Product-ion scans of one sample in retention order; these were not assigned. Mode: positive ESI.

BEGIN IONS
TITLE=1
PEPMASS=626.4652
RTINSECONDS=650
624.0372 272
623.3795 46
623.0345 999
622.0294 32
559.0247 42
541.0109 92
540.0085 27
478.9967 33
456.9957 31
175.1336 26
END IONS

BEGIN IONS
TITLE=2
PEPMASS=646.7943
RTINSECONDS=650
621.4260 221
563.3802 209
505.3345 245
447.2916 262
409.2638 218
389.2534 395
380.2517 237
337.1040 999
203.0892 209
174.0692 268
END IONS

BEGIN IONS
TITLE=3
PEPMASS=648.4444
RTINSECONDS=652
648.4444 999
621.4243 26
563.3782 21
505.3356 20
467.3081 19
447.2967 21
409.2715 30
389.2517 29
337.1050 94
117.0921 21
END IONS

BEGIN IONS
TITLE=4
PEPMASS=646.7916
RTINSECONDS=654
621.4119 674
505.3429 616
467.3104 606
447.2886 947
438.2892 701
409.2663 616
389.2523 548
380.2471 643
337.1061 999
117.0909 608
END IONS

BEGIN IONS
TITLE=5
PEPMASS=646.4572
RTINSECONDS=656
621.4171 542
496.3325 612
467.3102 772
447.2947 736
438.2917 747
409.2704 774
389.2535 922
380.2476 623
337.1045 999
174.0717 533
END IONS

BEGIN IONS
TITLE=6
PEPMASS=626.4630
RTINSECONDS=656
624.3832 30
624.0370 224
623.3788 61
623.0345 999
622.0372 38
559.0209 38
541.0130 114
476.9992 38
175.1341 33
117.0900 44
END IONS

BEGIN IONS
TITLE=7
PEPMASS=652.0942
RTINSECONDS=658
649.7849 88
649.4445 187
649.1115 638
648.7779 999
648.4438 792
648.1086 87
621.4244 32
389.2484 22
338.1108 55
337.1054 418
END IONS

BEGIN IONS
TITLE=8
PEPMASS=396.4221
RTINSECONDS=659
396.4234 999
161.1333 52
END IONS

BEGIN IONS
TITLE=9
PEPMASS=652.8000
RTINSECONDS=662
649.7905 89
649.4471 150
649.1154 95
621.4227 60
505.3380 74
389.2562 70
338.1075 207
337.1059 999
115.0769 76
108.0830 55
END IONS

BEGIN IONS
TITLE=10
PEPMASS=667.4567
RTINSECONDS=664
667.4557 999
621.4235 30
563.3784 29
496.8331 28
467.3087 23
447.2981 44
438.2885 28
409.2714 24
380.2433 35
175.0702 23
END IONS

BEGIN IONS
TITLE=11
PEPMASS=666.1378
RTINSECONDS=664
663.4700 949
505.3368 648
467.3073 812
447.2938 759
438.2902 999
409.2680 743
389.2497 900
380.2484 587
313.2043 519
117.0872 519
END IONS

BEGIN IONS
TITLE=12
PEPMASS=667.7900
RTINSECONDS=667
667.7908 999
621.4240 27
505.3381 21
467.3068 16
447.2960 19
438.2868 35
409.7730 15
409.2658 20
389.2538 29
331.2115 15
END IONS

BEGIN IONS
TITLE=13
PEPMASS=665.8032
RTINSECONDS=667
663.4731 609
621.4160 572
563.3779 762
505.3398 616
447.2958 999
438.2886 633
409.2662 723
380.2451 545
313.2011 548
175.1323 506
END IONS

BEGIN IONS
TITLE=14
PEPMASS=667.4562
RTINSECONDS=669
667.4572 999
621.4191 25
563.3757 25
505.3438 18
467.8124 19
467.3118 30
447.2984 34
438.2894 35
389.2492 18
117.0925 21
END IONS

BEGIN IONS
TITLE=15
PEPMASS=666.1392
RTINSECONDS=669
621.4182 975
563.3828 632
505.3363 802
467.3084 540
447.2964 999
438.7957 534
438.2873 662
409.2710 650
389.2470 528
380.2493 518
END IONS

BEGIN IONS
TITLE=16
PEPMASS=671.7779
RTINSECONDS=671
669.4562 37
669.1279 93
668.7943 364
668.4614 641
668.1265 999
667.7950 103
505.3405 37
286.8871 27
249.0647 21
203.0941 41
END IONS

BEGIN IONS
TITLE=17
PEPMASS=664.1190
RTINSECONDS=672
621.4195 679
496.8337 686
496.3335 629
467.8126 836
467.3105 649
447.2905 677
438.7917 706
438.2863 969
409.2677 999
389.2524 699
END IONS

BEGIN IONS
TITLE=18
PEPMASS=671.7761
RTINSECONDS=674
669.4351 50
669.1277 93
668.7954 462
668.4597 818
668.1252 999
668.0399 36
667.7871 126
621.4277 35
563.3815 52
423.1886 32
END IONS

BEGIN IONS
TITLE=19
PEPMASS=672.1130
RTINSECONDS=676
669.4532 97
669.1234 224
668.7962 883
668.4583 999
668.1257 199
505.3338 84
365.1583 88
307.1064 83
286.8830 83
203.0949 81
END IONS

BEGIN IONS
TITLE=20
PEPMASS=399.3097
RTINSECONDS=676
399.3100 999
353.6828 74
353.1822 113
352.6808 404
324.6504 71
271.1123 68
264.1013 109
248.0632 64
208.0357 59
147.1156 60
END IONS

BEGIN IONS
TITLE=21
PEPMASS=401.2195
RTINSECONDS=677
399.3111 999
353.6785 130
353.1790 112
352.6816 399
345.6607 59
264.1021 127
248.0701 133
246.0961 64
208.0403 90
147.1176 77
END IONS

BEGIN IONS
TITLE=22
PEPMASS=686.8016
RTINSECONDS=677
686.8040 999
621.4234 45
525.3521 57
524.8486 38
505.3356 48
496.8354 44
445.2812 42
337.1094 69
END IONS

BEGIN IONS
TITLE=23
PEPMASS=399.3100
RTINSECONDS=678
399.3094 999
353.6741 66
353.1792 82
352.6796 250
344.6638 74
248.0660 52
191.1415 58
116.9716 52
115.9631 62
END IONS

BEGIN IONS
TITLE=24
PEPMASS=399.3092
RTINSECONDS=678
399.3098 999
397.2956 101
352.6795 119
324.6529 40
271.1187 50
208.0434 41
201.1625 42
163.0750 41
147.1166 94
115.9663 51
END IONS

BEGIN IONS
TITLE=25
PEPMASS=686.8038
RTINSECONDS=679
686.8030 999
679.4626 46
621.4284 31
583.3979 29
467.3101 26
447.3009 37
438.7920 26
438.2919 66
409.2677 33
389.2579 50
END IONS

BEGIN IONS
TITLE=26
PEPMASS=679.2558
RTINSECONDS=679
677.4205 154
677.1219 244
676.7864 226
467.8097 98
447.2913 87
438.2886 92
366.1407 190
365.1375 999
338.1169 103
337.1035 487
END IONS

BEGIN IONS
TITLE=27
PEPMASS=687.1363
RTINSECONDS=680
687.1380 999
621.4196 30
563.3803 49
525.3542 27
505.3340 27
496.3319 30
447.2866 27
438.2896 34
409.2700 58
117.0921 33
END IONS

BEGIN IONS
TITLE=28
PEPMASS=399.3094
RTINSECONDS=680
399.3099 999
397.2950 66
353.6787 59
352.6724 148
264.1017 62
147.1158 61
115.9651 73
END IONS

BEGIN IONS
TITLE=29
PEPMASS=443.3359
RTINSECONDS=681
443.3373 999
441.3285 84
354.6773 46
354.1780 45
353.6799 174
353.1811 113
352.6799 334
315.0948 67
END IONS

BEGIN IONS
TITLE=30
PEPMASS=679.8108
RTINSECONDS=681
677.4497 143
677.4169 126
677.1262 189
525.3467 114
505.3343 105
438.2886 125
366.1382 245
365.1394 999
338.1074 129
337.1060 506
END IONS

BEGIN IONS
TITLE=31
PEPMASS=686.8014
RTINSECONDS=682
686.8035 999
679.4620 39
563.3800 26
554.3754 27
496.3318 34
467.8074 28
467.3083 44
447.2927 43
389.2488 29
371.2381 27
END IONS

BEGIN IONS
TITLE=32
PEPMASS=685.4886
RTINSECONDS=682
679.4591 887
525.3551 662
505.3344 999
496.3391 587
467.8145 524
467.3085 631
447.2938 609
409.2756 980
389.2549 524
380.2484 615
END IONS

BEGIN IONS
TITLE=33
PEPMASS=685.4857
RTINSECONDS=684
679.4638 999
621.4275 801
563.3820 696
505.3369 892
467.3108 789
447.2979 659
438.2917 871
409.7708 566
409.2715 738
389.2550 913
END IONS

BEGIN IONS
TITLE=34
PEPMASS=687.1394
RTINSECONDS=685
687.1383 999
679.4633 33
621.4193 30
563.3796 26
505.3348 26
467.3096 26
447.2935 40
438.2890 37
409.2688 45
389.2542 28
END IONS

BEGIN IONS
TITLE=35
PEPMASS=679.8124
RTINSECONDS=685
525.3533 154
467.3100 211
447.2931 158
438.2875 350
409.2684 230
389.2507 164
380.2449 200
366.1410 230
365.1382 999
337.1049 485
END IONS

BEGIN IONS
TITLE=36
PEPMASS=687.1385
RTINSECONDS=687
687.1382 999
621.4230 22
563.3798 22
505.3364 25
496.3315 24
467.3146 34
447.2948 38
438.2914 34
409.2750 27
389.2542 25
END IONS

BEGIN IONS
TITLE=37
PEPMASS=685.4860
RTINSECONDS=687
679.4635 856
621.4203 761
563.3806 749
505.3369 875
496.3302 764
467.3160 683
447.2953 999
438.2884 754
409.2693 752
389.2498 778
END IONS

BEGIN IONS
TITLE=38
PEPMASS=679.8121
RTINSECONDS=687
505.3365 181
496.3328 248
467.3129 345
447.2970 234
438.2885 427
409.2653 226
389.2533 235
366.1415 218
365.1378 999
337.1058 499
END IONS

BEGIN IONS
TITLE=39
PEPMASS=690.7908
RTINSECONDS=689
688.8109 20
688.4797 73
688.1418 216
687.8076 647
687.4724 999
687.1370 782
686.8113 71
END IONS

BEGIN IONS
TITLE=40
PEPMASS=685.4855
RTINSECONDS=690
679.4645 999
621.4202 799
563.3802 624
505.3411 825
496.3335 706
467.3128 953
447.2945 956
438.2895 922
409.2692 756
380.2477 733
END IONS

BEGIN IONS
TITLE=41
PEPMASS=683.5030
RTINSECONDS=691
679.4631 701
621.4222 777
496.3311 685
467.3096 942
447.2953 999
438.7912 577
438.2870 884
409.7715 598
409.2665 896
380.2478 627
END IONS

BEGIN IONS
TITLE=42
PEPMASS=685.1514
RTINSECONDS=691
679.4619 599
621.4154 556
505.3382 554
496.3280 709
467.3110 931
447.2961 731
438.2889 859
409.2659 999
389.2553 586
380.2456 744
END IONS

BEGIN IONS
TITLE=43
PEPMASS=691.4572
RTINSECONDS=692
688.8139 89
688.4843 330
688.1425 554
687.8072 999
687.4727 191
679.4590 41
621.4265 54
563.3785 39
505.3425 44
174.0726 36
END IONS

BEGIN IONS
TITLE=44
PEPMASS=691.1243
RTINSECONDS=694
688.4747 88
688.1423 344
687.8857 24
687.8087 901
687.4726 999
687.1381 201
686.8018 30
679.4692 31
621.4182 25
203.0915 32
END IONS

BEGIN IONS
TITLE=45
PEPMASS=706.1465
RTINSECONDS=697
706.1483 999
525.3517 38
496.3306 39
447.3037 45
409.2695 41
389.2487 34
380.2499 50
367.1472 33
366.1396 197
365.1369 754
END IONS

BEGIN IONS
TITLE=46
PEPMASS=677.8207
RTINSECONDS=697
525.3677 65
496.3363 103
467.8105 66
467.3153 92
438.2948 113
409.2684 105
366.1407 220
365.1370 999
338.1043 85
337.1038 543
END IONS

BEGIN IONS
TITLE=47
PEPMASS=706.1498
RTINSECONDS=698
706.1490 999
621.4194 36
563.3787 35
496.3274 38
467.3073 36
447.2949 28
438.7987 28
409.2635 34
366.1396 51
365.1378 419
END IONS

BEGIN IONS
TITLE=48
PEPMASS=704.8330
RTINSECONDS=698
679.4594 90
621.4250 96
496.3252 76
467.8068 67
438.2889 85
409.2676 85
389.2519 73
380.2430 167
366.1391 163
365.1375 999
END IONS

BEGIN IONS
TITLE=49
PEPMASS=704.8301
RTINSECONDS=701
679.4645 149
621.4189 150
505.3317 180
467.3124 156
447.2933 197
438.7933 201
438.2892 239
409.2652 164
389.2525 201
365.1376 999
END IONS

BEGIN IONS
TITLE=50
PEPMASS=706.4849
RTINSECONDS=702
706.4864 999
679.4658 27
563.3795 34
525.3573 29
496.3355 35
467.3138 28
438.2884 49
389.2494 30
366.1396 29
365.1355 176
END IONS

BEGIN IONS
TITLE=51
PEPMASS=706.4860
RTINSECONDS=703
706.4841 999
679.4635 33
467.3085 34
447.2922 35
438.2889 32
409.2673 32
389.2543 26
380.2456 22
366.1399 31
365.1375 147
END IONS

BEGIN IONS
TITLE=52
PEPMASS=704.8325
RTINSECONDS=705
679.4581 251
563.3765 239
525.3504 268
505.3312 199
467.3112 240
447.2946 249
438.2918 298
409.2677 203
389.2501 210
365.1367 999
END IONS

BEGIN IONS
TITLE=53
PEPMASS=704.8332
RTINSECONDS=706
679.4601 453
621.4203 308
563.3817 424
505.3398 324
467.3131 398
447.2941 424
438.2859 474
409.2651 464
365.1380 999
117.0893 313
END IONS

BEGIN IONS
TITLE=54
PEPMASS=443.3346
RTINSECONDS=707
443.3356 999
441.3237 106
399.2305 89
315.0939 77
END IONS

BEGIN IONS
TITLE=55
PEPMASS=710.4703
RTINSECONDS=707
708.1481 32
707.8253 105
707.4882 304
707.1537 674
706.8195 999
706.4859 156
706.1487 25
367.1430 21
366.1438 66
365.1363 133
END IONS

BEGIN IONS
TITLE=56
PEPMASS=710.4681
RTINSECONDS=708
708.1528 42
707.8238 107
707.4913 289
707.1541 628
706.8191 999
706.4832 151
366.1438 59
365.1353 198
END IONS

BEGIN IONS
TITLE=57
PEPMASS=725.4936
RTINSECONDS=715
725.4975 999
680.4804 55
553.3340 61
409.2620 58
END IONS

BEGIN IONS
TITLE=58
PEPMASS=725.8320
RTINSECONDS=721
725.8323 999
679.4570 34
583.4088 24
467.3055 20
438.7937 22
438.2902 39
409.2681 23
380.2538 30
175.1320 23
END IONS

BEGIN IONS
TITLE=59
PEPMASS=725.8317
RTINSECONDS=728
725.8309 999
724.2383 11
679.4542 14
505.3338 9
496.3364 12
467.8077 9
447.2924 10
438.3002 11
409.7712 14
409.2693 20
END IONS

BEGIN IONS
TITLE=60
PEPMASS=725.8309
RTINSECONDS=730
725.8318 999
706.4861 23
706.1501 14
612.4128 11
525.3549 13
496.3306 19
438.2858 13
409.2668 15
389.2569 12
320.8629 19
END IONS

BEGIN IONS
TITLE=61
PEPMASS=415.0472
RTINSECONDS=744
283.0249 250
265.0149 69
238.9992 205
212.9832 145
195.0101 89
168.9953 51
150.9834 124
150.0616 93
149.0589 999
105.0333 312
END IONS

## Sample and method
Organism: Homo sapiens
Mass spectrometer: maXis
Preparation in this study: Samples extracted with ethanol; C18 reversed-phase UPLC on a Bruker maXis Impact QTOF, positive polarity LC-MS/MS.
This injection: clinical group: healthy late preterm infant; method: C18 RP-UPLC maXis Impact positive mode; material: skin swab
